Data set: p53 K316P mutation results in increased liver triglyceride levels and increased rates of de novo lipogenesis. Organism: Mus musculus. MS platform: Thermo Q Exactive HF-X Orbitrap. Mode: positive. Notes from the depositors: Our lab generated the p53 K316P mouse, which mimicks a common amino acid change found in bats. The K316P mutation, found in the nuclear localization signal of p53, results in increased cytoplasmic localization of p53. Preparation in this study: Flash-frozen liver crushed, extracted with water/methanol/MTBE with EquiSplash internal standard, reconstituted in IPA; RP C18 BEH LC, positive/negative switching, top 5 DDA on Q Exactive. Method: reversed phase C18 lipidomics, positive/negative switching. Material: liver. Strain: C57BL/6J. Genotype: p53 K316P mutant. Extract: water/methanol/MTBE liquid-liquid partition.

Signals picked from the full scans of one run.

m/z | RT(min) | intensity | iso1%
1459.2884 | 12.42 | 1.2e7 | 91
1270.2333 | 12.42 | 9.2e6 | 73
708.6135 | 12.42 | 8.4e6 | 59
340.3576 | 12.42 | 7.8e6 | -
835.6023 | 12.42 | 7.7e6 | 49
252.2686 | 12.42 | 6.8e6 | -
723.7351 | 12.42 | 6.1e6 | 49
761.6505 | 12.42 | 2.4e6 | -
660.5701 | 12.45 | 2.2e7 | 43
262.2532 | 12.45 | 1.1e7 | 20
383.3160 | 12.45 | 1.1e7 | 23
709.7191 | 12.45 | 8.4e6 | 50
409.3316 | 12.45 | 4.8e6 | 26
1030.7826 | 12.45 | 3.1e6 | -
628.6220 | 12.45 | 3.1e6 | -
846.2914 | 12.45 | 3.0e6 | -
654.6414 | 12.45 | 2.8e6 | -
306.2793 | 12.45 | 2.7e6 | -
666.6479 | 12.45 | 2.7e6 | -
878.8161 | 12.45 | 2.6e6 | -
768.6726 | 12.45 | 2.0e6 | 55
1336.1843 | 12.45 | 1.7e6 | -
634.6146 | 12.45 | 1.4e6 | -
770.5610 | 12.45 | 1.3e6 | -
280.2636 | 12.45 | 1.2e6 | -
903.8210 | 12.45 | 1.1e6 | -
493.3894 | 12.45 | 1.0e6 | -
358.3683 | 12.45 | 9.6e5 | -
656.5830 | 12.47 | 1.6e7 | 47
682.5988 | 12.47 | 1.5e7 | 54
551.5042 | 12.47 | 9.5e6 | 37
687.5543 | 12.47 | 6.1e6 | 38
853.7300 | 12.47 | 6.0e6 | 64
981.2788 | 12.47 | 5.3e6 | 80
909.7141 | 12.47 | 2.9e6 | -
832.5870 | 12.47 | 2.5e6 | -
746.6313 | 12.47 | 2.4e6 | 61
898.7898 | 12.47 | 1.6e6 | 77
677.5122 | 12.47 | 1.6e6 | -
1107.7897 | 12.47 | 1.6e6 | -
